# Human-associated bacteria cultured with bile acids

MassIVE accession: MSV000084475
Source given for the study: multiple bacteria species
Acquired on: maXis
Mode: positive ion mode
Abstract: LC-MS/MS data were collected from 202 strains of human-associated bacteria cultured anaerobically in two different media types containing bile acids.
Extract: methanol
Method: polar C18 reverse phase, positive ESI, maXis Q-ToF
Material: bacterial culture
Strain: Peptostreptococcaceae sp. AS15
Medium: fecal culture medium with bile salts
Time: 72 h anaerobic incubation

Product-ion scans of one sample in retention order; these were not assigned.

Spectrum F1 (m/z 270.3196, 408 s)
270.3164  100% / 186.2210  28% / 187.2276  13% / 110.1035  5% / 191.1147  5% / 102.1249  4% / 230.1389  3%

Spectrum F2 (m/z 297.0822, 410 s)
90.9767  100% / 184.8898  53% / 158.9649  34% / 281.0554  16% / 257.1354  13% / 213.0842  12% / 162.9025  11% / 182.8957  9% / 226.9521  8% / 267.0006  7%

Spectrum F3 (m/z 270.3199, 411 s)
186.2233  100% / 187.2284  28% / 102.1258  15% / 204.1333  13% / 100.1105  12% / 125.0908  12% / 184.9010  12% / 136.0894  11% / 95.0851  10% / 255.1305  10%

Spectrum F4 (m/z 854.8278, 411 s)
226.9523  100% / 582.8755  93% / 378.9205  87% / 446.8976  82% / 794.5962  74% / 514.8853  73% / 795.6124  62% / 158.9632  44% / 650.8648  40% / 696.6060  30%

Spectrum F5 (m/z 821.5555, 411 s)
821.5561  100% / 184.0746  60% / 642.5857  16% / 226.9488  7% / 766.5617  7% / 767.5787  6% / 484.8859  5% / 158.9688  5% / 200.9555  5% / 817.7056  5%

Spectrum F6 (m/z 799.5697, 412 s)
355.2628  100% / 184.0741  90% / 356.2676  19% / 336.9283  12% / 362.9259  11% / 226.9502  10% / 373.2752  10% / 388.8542  9% / 86.0969  9% / 556.8600  9%

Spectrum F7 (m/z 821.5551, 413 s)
184.0732  100% / 821.5569  36% / 226.9508  23% / 158.9693  9% / 568.8379  6% / 472.8978  6% / 374.8784  6% / 128.9501  6% / 486.0617  5% / 777.0020  5%

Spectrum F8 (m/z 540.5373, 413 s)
200.9531  100% / 311.2974  78% / 256.2649  64% / 540.5319  64% / 284.2975  35% / 283.2697  22% / 257.2715  20% / 312.2996  18% / 264.2680  17% / 265.2744  13%

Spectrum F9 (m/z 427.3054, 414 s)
90.9772  100% / 427.3040  65% / 158.9653  25% / 226.9503  22% / 184.8934  14% / 273.1617  11% / 383.3100  10% / 337.3217  9% / 342.0392  8% / 284.2961  8%

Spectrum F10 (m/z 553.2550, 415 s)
553.2565  100% / 550.6328  28% / 419.1861  9% / 216.9211  7% / 280.8941  6% / 158.9640  5% / 353.2693  4% / 437.2741  4% / 551.6479  4% / 90.9752  3%

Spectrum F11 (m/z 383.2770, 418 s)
383.2757  100% / 184.8913  10% / 268.2602  9% / 90.9770  9% / 317.2497  8% / 248.1116  7% / 323.2740  6% / 82.9439  6% / 335.2231  4% / 179.0257  4%

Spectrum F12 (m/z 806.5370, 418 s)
738.5465  100% / 184.0744  81% / 739.5549  49% / 740.5482  24% / 226.9546  16% / 185.0759  9% / 104.1055  9% / 264.9287  9% / 158.9618  8% / 336.9361  8%
